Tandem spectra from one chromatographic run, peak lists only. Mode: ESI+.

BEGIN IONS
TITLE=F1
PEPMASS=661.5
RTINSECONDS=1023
291.3 100
335.3 28
573.5 27
617.4 26
535.3 23
247.2 21
279.2 15
235.2 14
255.2 14
529.4 11
317.4 11
299.2 10
343.3 9
485.5 9
221.1 9
379.3 8
441.1 7
289.3 7
319.2 6
273.2 6
447.3 6
353.4 6
END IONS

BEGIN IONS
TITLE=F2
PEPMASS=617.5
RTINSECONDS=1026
291.3 100
491.4 47
335.3 47
247.3 28
573.5 27
529.5 21
299.3 16
279.3 14
403.3 13
221.1 12
317.3 10
309.1 10
235.1 9
289.4 9
255.2 9
397.4 8
367.4 7
485.5 6
265.1 6
177.0 6
305.2 6
447.3 6
END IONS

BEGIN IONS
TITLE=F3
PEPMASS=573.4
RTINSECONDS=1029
291.3 100
447.4 60
335.3 25
529.4 21
485.4 17
247.3 16
235.1 14
255.2 14
359.3 13
317.3 11
221.1 10
177.1 10
379.2 8
403.3 8
265.2 7
279.2 7
273.3 6
323.3 5
END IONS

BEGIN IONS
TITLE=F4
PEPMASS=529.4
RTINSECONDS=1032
403.3 100
291.3 51
335.2 46
247.3 16
315.2 16
441.4 12
485.4 11
177.0 10
209.1 10
235.1 9
359.3 8
317.3 8
221.0 6
165.1 5
273.3 5
279.2 5
191.1 4
END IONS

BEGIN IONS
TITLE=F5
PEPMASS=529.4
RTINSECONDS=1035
403.3 100
291.3 51
335.3 47
247.2 16
177.1 13
315.2 13
209.1 13
317.2 10
485.4 9
441.5 9
279.3 6
165.1 6
359.3 6
235.2 6
221.1 6
191.0 5
297.2 5
END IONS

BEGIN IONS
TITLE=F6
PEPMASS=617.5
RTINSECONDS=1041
491.4 100
291.3 88
335.3 55
573.4 30
247.2 28
529.5 25
299.3 22
221.1 17
317.3 16
403.3 14
279.2 12
209.1 10
359.3 9
176.9 9
265.1 9
235.2 9
309.2 8
255.2 8
289.3 8
271.3 7
485.5 7
191.1 7
END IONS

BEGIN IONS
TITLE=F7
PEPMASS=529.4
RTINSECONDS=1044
403.3 100
291.3 32
335.3 27
315.2 10
209.1 10
247.2 9
485.3 7
359.3 6
177.1 6
317.3 5
279.2 5
441.3 4
235.1 4
165.0 4
END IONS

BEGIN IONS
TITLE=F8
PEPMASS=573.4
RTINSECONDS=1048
447.4 100
291.2 100
235.1 19
335.3 18
485.4 17
255.0 16
359.3 14
529.6 14
247.3 9
177.0 9
253.2 9
209.1 9
265.1 7
317.3 7
279.2 6
341.2 6
299.3 6
175.0 5
221.1 5
403.3 5
467.2 5
315.3 5
END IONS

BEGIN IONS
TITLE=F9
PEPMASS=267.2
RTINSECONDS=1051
249.3 100
111.0 35
193.1 34
165.0 30
179.2 27
136.9 26
151.1 26
139.0 20
97.0 18
125.0 15
108.9 14
167.0 14
94.9 13
122.9 13
153.1 11
80.9 10
82.9 8
185.2 5
END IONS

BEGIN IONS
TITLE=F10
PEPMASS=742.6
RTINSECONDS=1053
657.5 100
675.5 96
449.3 25
639.5 18
461.4 12
621.6 4
END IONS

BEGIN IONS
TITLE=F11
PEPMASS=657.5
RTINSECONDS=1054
639.5 100
621.6 36
449.3 12
487.5 10
595.6 10
497.4 10
603.6 9
613.6 9
443.4 8
479.4 7
469.4 6
451.5 6
265.3 6
515.5 6
429.5 5
425.5 5
453.6 4
END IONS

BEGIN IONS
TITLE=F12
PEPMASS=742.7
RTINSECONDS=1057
675.5 100
657.5 98
449.4 22
639.5 18
461.5 11
END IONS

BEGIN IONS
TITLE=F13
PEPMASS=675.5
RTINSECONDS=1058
657.6 100
639.6 25
461.4 13
621.5 10
449.4 9
515.5 6
405.1 5
END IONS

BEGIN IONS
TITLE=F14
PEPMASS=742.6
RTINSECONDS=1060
675.5 100
657.5 94
449.3 20
639.6 17
461.4 11
END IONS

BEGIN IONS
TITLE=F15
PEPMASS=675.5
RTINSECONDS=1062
657.6 100
639.6 26
461.5 12
449.4 9
621.6 7
515.5 7
265.2 6
405.2 4
603.5 4
END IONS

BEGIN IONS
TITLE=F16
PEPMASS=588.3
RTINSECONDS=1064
571.1 100
553.3 49
363.2 27
570.4 27
423.2 24
511.3 12
493.3 6
552.6 6
END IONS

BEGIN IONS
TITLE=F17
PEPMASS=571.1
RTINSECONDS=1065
553.2 100
363.3 68
493.3 21
215.0 14
405.1 9
423.3 9
275.1 5
335.1 5
END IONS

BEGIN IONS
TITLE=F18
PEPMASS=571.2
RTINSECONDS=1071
553.1 100
363.3 63
493.2 23
423.1 11
215.1 10
405.2 6
END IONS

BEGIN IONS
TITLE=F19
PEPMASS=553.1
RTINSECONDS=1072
493.2 100
215.2 84
363.3 46
285.1 34
173.1 31
405.3 28
275.2 16
257.1 8
345.1 7
465.4 7
389.3 4
END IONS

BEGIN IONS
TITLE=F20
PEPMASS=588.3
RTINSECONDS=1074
570.9 100
553.2 40
363.3 31
423.0 26
511.1 10
552.6 6
493.3 5
END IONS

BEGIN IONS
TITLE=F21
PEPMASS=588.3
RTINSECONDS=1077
363.2 100
423.0 65
571.1 42
553.3 33
511.2 10
570.4 6
493.3 6
552.6 4
END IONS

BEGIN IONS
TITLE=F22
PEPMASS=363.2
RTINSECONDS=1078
215.1 100
275.1 81
157.0 52
118.9 39
189.1 37
197.1 29
171.0 28
293.1 28
187.2 26
173.0 20
233.1 18
303.1 13
145.0 12
257.1 7
159.0 6
216.9 6
175.1 5
END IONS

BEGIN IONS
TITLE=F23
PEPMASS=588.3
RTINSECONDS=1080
363.2 100
423.0 63
571.0 47
553.3 33
511.1 10
570.4 10
552.7 9
493.3 6
END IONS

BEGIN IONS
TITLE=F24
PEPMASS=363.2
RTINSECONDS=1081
215.0 100
275.2 90
157.0 43
119.0 33
189.1 32
171.1 28
197.1 28
293.2 26
187.1 23
233.2 20
173.0 14
303.2 12
145.0 10
175.0 8
159.1 7
END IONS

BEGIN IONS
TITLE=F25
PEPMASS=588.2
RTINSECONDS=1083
571.0 100
363.2 63
553.1 49
423.0 48
511.1 12
493.3 8
END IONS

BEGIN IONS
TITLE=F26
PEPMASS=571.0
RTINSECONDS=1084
553.3 100
363.3 74
493.3 22
411.3 6
465.4 6
405.1 6
189.2 6
341.3 5
215.2 4
END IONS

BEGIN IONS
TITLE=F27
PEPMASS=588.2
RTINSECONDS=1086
571.0 100
363.2 41
553.3 41
423.1 33
511.1 12
570.3 9
552.7 8
493.3 6
END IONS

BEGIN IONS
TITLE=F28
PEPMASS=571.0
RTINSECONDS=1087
553.0 100
363.2 92
553.6 23
493.3 21
215.0 18
275.2 15
423.3 10
262.4 10
173.3 10
187.2 6
345.4 6
317.1 6
328.2 6
285.3 5
511.5 5
END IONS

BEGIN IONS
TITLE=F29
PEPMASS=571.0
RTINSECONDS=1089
553.2 100
363.3 35
371.2 27
493.4 18
385.3 17
554.2 11
423.0 9
227.2 6
539.1 4
END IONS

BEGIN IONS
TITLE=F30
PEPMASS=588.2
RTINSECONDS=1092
571.2 100
553.1 58
363.2 47
423.0 40
570.5 37
511.2 16
493.3 7
END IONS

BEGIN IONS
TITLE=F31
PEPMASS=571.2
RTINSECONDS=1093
553.2 100
363.3 40
493.2 12
215.3 8
347.4 7
422.5 7
171.1 4
423.4 4
END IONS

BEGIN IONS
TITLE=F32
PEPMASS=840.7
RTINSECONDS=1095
551.6 100
537.6 50
549.7 23
563.7 16
565.7 9
523.6 8
567.7 4
END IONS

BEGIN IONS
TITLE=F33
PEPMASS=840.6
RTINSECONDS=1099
551.6 100
537.7 54
549.7 23
563.7 15
523.6 11
565.7 10
END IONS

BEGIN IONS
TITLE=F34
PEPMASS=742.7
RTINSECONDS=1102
675.5 100
657.5 80
449.4 17
639.6 12
461.4 8
END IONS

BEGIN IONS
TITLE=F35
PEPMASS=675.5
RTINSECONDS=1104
657.6 100
639.6 26
461.5 13
449.3 7
515.5 7
621.6 6
END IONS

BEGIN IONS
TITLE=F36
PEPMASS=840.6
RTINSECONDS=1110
551.6 100
537.6 58
549.6 26
563.7 18
565.7 10
523.6 9
567.5 5
END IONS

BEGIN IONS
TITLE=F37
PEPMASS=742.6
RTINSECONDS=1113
675.5 100
657.5 80
449.4 16
639.6 13
461.3 7
689.4 5
END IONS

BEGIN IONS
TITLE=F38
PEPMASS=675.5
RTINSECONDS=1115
657.5 100
639.5 37
621.6 10
449.4 10
515.5 8
461.4 7
265.1 6
405.3 4
END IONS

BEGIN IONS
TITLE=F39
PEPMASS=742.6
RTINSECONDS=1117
675.5 100
657.6 76
449.5 16
639.5 13
461.4 6
END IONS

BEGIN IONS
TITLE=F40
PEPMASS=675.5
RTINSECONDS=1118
657.5 100
639.6 27
621.6 12
449.3 8
461.5 8
515.5 5
265.2 4
END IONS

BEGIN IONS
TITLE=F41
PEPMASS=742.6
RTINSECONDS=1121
675.5 100
657.5 76
449.4 16
639.5 10
461.3 7
END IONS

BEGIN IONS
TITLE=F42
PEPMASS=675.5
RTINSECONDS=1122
657.6 100
639.6 34
621.6 14
449.3 14
461.5 12
515.5 8
265.2 5
603.5 5
END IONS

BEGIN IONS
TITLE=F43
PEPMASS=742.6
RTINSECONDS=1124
675.5 100
657.5 74
449.4 16
639.6 11
461.4 5
END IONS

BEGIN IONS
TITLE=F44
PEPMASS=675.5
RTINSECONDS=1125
657.5 100
639.6 31
621.6 14
449.4 11
461.4 9
515.4 7
405.3 5
265.1 5
END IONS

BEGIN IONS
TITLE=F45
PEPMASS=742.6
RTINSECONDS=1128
675.5 100
657.5 72
449.3 13
639.5 12
461.5 5
END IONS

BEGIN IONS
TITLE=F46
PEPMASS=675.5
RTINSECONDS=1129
657.6 100
639.5 27
621.6 12
449.4 10
461.4 10
515.5 6
265.2 6
405.4 4
END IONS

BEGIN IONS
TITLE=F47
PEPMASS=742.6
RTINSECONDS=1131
675.5 100
657.5 72
449.4 13
639.5 11
461.4 5
689.5 4
END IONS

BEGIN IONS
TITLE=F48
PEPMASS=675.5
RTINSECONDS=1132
657.6 100
639.6 29
449.4 12
621.6 12
461.4 7
515.5 7
265.2 4
405.4 4
END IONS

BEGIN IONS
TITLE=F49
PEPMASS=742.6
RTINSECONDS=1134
675.5 100
657.5 69
449.4 13
639.5 10
END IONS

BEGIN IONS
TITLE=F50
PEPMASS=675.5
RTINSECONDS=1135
657.5 100
639.5 32
621.5 13
449.4 12
515.5 8
461.5 6
265.2 6
END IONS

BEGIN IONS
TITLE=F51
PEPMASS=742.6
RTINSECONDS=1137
675.6 100
657.5 63
449.3 11
639.6 9
END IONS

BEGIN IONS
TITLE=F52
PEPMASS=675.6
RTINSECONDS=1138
657.5 100
639.6 31
449.4 13
621.5 12
515.5 10
461.4 6
265.1 5
405.3 5
END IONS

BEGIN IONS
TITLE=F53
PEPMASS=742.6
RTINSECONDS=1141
675.5 100
657.5 62
449.4 11
639.5 11
END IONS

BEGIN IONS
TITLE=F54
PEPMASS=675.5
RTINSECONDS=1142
657.5 100
639.6 33
621.5 12
449.4 12
461.4 7
515.5 7
405.3 5
603.6 5
END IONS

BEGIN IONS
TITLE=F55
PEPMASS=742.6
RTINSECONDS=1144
675.5 100
657.5 66
449.4 12
639.5 10
461.4 4
END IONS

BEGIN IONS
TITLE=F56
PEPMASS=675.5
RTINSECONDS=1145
657.5 100
639.5 30
621.6 14
449.3 13
515.5 9
461.5 8
405.3 5
265.2 4
END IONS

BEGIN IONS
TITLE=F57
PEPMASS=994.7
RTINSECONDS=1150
657.5 100
927.8 82
639.5 76
909.8 66
449.3 43
713.6 41
621.6 36
515.4 8
945.7 7
603.6 7
531.4 7
425.4 7
443.4 6
595.6 6
513.4 5
891.7 5
431.4 5
497.6 4
END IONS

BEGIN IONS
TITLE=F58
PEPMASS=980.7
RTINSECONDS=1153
657.6 100
913.7 79
639.6 78
895.7 64
449.3 46
699.6 40
621.5 35
515.3 8
931.8 7
531.3 6
443.5 6
595.6 6
431.4 5
603.5 5
425.5 5
497.5 4
429.4 4
877.7 4
END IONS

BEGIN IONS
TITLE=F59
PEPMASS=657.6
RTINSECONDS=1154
639.5 100
603.6 11
621.6 10
449.4 7
425.4 6
277.3 5
487.4 5
443.4 5
329.4 4
END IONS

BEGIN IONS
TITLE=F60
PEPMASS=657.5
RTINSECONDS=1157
639.6 100
621.7 18
449.4 13
425.4 13
443.5 10
613.7 8
595.7 7
487.5 6
603.6 6
369.4 5
577.5 5
547.6 5
411.5 5
469.8 4
429.5 4
END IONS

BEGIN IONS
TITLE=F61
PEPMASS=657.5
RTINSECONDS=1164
639.6 100
621.7 19
443.5 19
449.4 11
425.4 11
613.8 8
329.2 5
429.5 5
299.2 4
531.3 4
603.5 4
577.8 4
END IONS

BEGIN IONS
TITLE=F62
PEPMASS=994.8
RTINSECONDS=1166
657.6 100
639.6 83
927.8 77
909.7 63
713.6 51
449.3 45
621.5 45
945.6 11
595.5 8
927.2 7
515.4 7
443.5 6
603.5 6
431.4 6
531.4 5
429.5 5
731.7 4
425.5 4
513.4 4
533.5 4
413.5 4
331.3 4
END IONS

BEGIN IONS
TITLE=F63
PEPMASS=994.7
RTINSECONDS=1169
657.5 100
639.5 83
927.7 82
909.8 58
713.7 46
449.4 41
621.6 40
945.7 12
515.4 8
443.3 7
497.5 6
429.3 5
603.6 5
431.4 5
531.4 5
595.5 5
413.4 4
389.4 4
END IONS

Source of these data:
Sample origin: Celastrus orbiculatus
MS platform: Thermo LTQ
Study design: Fractions and isolated compounds from Celastrus orbiculatus were analysed by mass spectrometry, focusing on dihydroagarofuran sesquiterpenoids. No comparison between experimental groups is defined.
Study: 20200424 Celastrace orbiculatus CBNU
